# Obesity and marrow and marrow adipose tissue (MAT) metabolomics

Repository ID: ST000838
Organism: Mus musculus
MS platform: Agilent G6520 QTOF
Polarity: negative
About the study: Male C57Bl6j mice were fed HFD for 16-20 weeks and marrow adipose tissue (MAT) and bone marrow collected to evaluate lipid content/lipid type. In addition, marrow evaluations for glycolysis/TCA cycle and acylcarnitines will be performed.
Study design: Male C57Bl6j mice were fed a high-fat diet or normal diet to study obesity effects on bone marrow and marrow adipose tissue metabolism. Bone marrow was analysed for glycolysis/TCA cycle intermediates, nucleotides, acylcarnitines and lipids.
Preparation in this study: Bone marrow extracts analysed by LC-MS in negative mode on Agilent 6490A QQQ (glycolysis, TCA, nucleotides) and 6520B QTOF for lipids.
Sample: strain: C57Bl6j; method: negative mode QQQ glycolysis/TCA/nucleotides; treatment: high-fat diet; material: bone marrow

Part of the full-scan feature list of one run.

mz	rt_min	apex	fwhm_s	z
709.493	2.38	2.9e3	5	-
837.535	2.38	2.8e3	6	-
688.521	2.38	2.7e3	5	-
758.551	2.38	2.4e3	8	-
672.496	2.38	2.2e3	6	-
433.240	2.38	1.7e3	6	-
494.332	2.38	1.6e3	4	-
855.576	2.38	1.6e3	5	-
671.484	2.38	1.4e3	5	-
356.106	2.41	5.0e3	7	1
301.105	2.41	4.2e3	9	-
588.464	2.41	1.4e3	5	1
574.453	2.43	4.0e3	7	1
296.083	2.43	3.8e3	8	-
459.295	2.44	3.1e3	7	-
227.070	2.44	1.7e3	17	-
112.024	2.46	3.5e3	17	-
492.346	2.46	1.8e3	8	1
351.222	2.48	5.1e3	6	1
395.254	2.48	5.1e3	6	1
557.338	2.48	4.1e3	6	-
474.353	2.48	2.9e3	6	-
479.187	2.48	2.5e3	5	-
365.237	2.48	1.5e3	6	-
483.308	2.49	2.1e3	5	1
601.365	2.49	2.0e3	6	-
759.522	2.49	1.7e3	5	-
645.392	2.49	1.3e3	6	-
472.347	2.51	3.9e3	6	-
488.316	2.51	2.4e3	7	-
112.049	2.51	1.9e3	24	-
485.282	2.53	6.1e3	9	1
323.192	2.53	4.5e3	7	1
411.242	2.53	2.3e3	6	-
693.473	2.53	2.1e3	5	1
446.333	2.53	1.8e3	7	-
537.252	2.54	5.9e3	6	-
460.286	2.54	5.3e3	8	1
538.261	2.54	4.0e3	8	-
504.309	2.54	3.7e3	8	-
326.112	2.54	2.5e3	10	-
494.243	2.54	1.6e3	9	-
506.327	2.54	1.6e3	7	-
368.147	2.56	2.0e3	8	-
498.264	2.56	1.9e3	8	-
226.084	2.56	1.4e3	24	-
653.306	2.56	1.3e3	10	-
558.241	2.58	4.2e3	9	1
393.374	2.58	2.8e3	7	-
536.251	2.58	2.5e3	9	-
522.266	2.58	2.5e3	9	-
349.206	2.58	2.5e3	8	-
439.370	2.58	2.2e3	9	-
200.057	2.59	3.2e3	23	-
425.364	2.59	2.9e3	6	-
413.341	2.59	2.3e3	8	-
474.267	2.59	2.2e3	7	1
384.146	2.59	1.8e3	10	-
534.243	2.59	1.4e3	9	-
294.069	2.59	1.4e3	15	-
574.215	2.59	1.3e3	8	-
512.234	2.59	1.2e3	8	-
426.966	2.59	1.2e3	5	-
303.207	2.61	4.5e3	5	-
391.356	2.61	3.6e3	7	1
250.145	2.61	3.2e3	6	-
411.346	2.61	2.8e3	7	-
414.271	2.61	2.0e3	6	-
301.022	2.61	1.6e3	19	-
540.270	2.61	1.5e3	16	-
323.107	2.61	1.4e3	4	-
207.070	2.63	4.8e3	26	-
383.145	2.63	4.0e3	6	-
434.242	2.63	2.9e3	7	-
736.522	2.63	2.0e3	9	1
389.331	2.64	2.8e3	6	-
251.138	2.64	2.0e3	5	-
385.313	2.66	5.6e3	5	-
110.031	2.66	5.1e3	29	-
410.239	2.66	3.9e3	8	-
369.130	2.66	3.6e3	10	-
516.277	2.66	2.0e3	13	1
371.124	2.66	1.7e3	8	-
172.958	2.66	1.3e3	25	-
423.380	2.68	1.9e3	5	-
183.013	2.68	1.7e3	10	-
152.042	2.68	1.7e3	32	-
568.274	2.68	1.3e3	7	-
499.367	2.68	1.2e3	10	-
337.188	2.69	5.3e3	5	-
911.566	2.69	5.0e3	10	1
316.118	2.69	2.5e3	18	-
421.234	2.69	2.4e3	12	-
395.273	2.69	2.1e3	10	-
384.261	2.71	4.2e3	10	-
913.581	2.71	3.0e3	11	1
907.535	2.71	2.6e3	12	1
393.258	2.71	1.4e3	4	-
905.523	2.73	2.3e3	11	1
354.301	2.78	1.8e3	10	-
867.541	2.78	1.6e3	11	1
843.541	2.79	4.7e3	13	1
366.228	2.79	3.6e3	15	-
845.554	2.79	3.4e3	13	1
855.508	2.79	2.3e3	12	1
400.343	2.81	4.9e3	12	1
360.232	2.81	4.1e3	4	-
527.339	2.81	2.8e3	12	-
847.566	2.81	2.4e3	14	-
374.146	2.81	1.9e3	13	-
315.139	2.83	4.1e3	9	-
334.208	2.84	3.2e3	10	-
901.548	2.84	3.1e3	10	1
526.340	2.84	2.6e3	11	-
819.539	2.84	2.5e3	12	1
831.507	2.84	2.5e3	10	1
316.124	2.84	2.1e3	10	-
426.236	2.84	1.7e3	9	-
463.329	2.84	1.5e3	8	-
525.325	2.86	5.0e3	9	-
259.245	2.86	2.9e3	15	-
407.312	2.86	2.5e3	9	-
421.229	2.86	2.4e3	16	-
864.567	2.86	2.2e3	16	-
821.552	2.86	1.5e3	12	-
587.500	2.86	1.5e3	8	-
295.140	2.88	4.0e3	6	-
722.515	2.88	3.4e3	25	-
399.327	2.88	2.4e3	8	-
807.505	2.88	2.2e3	8	1
538.344	2.88	2.1e3	9	-
500.292	2.88	2.0e3	13	-
548.328	2.88	1.9e3	9	-
374.152	2.88	1.7e3	10	-
805.488	2.88	1.6e3	7	-
293.248	2.89	5.7e3	7	-
627.502	2.89	5.1e3	10	1
524.331	2.89	4.3e3	12	-
766.540	2.89	4.2e3	24	1
537.323	2.89	3.7e3	10	-
547.307	2.89	3.6e3	10	-
585.488	2.89	2.0e3	9	-
515.304	2.89	1.6e3	5	-
493.322	2.89	1.6e3	9	-
523.307	2.91	3.8e3	9	-
375.288	2.91	3.8e3	7	-
536.317	2.91	3.2e3	10	-
396.313	2.91	3.0e3	10	-
375.222	2.91	2.6e3	9	-
461.311	2.91	2.5e3	11	1
522.321	2.91	2.4e3	11	-
546.323	2.91	2.1e3	11	-
495.121	2.91	2.1e3	10	-
397.322	2.91	1.8e3	9	-
402.232	2.91	1.8e3	10	-
738.517	2.91	1.8e3	26	-
459.296	2.91	1.4e3	8	-
742.542	2.91	1.3e3	25	-
493.317	2.91	1.3e3	14	-
443.302	2.91	1.2e3	12	-
790.543	2.91	1.2e3	27	-
315.211	2.93	5.0e3	11	-
373.295	2.93	3.8e3	4	-
245.049	2.93	2.5e3	6	-
583.468	2.93	1.9e3	6	-
419.302	2.93	1.5e3	10	-
436.295	2.93	1.3e3	10	-
750.546	2.94	3.9e3	25	1
499.321	2.94	2.8e3	6	-
764.526	2.94	2.2e3	21	1
728.561	2.94	1.3e3	14	-
762.511	2.94	1.3e3	23	-
385.244	2.96	6.0e3	11	-
498.341	2.96	3.6e3	11	-
435.299	2.96	3.2e3	13	-
427.324	2.96	2.2e3	7	-
467.309	2.96	1.7e3	13	-
334.222	2.96	1.6e3	9	-
724.527	2.96	1.3e3	26	-
265.217	2.98	4.6e3	9	-
371.268	2.98	2.6e3	7	-
589.242	2.98	1.8e3	10	-
624.434	2.98	1.5e3	9	-
768.541	2.98	1.2e3	24	-
207.139	2.99	5.7e3	11	-
567.248	2.99	3.1e3	14	-
370.294	2.99	2.0e3	10	-
700.527	2.99	1.3e3	23	-
275.203	3.01	5.2e3	8	-
529.265	3.01	2.7e3	11	-
409.298	3.01	1.4e3	5	-
530.284	3.01	1.2e3	8	-
565.238	3.02	2.2e3	10	-
447.139	3.02	1.6e3	12	-
746.520	3.04	1.3e3	11	-
358.226	3.06	6.2e3	11	-
239.128	3.06	3.2e3	7	-
247.170	3.06	2.4e3	11	-
179.104	3.06	2.1e3	7	-
224.059	3.06	1.5e3	8	-
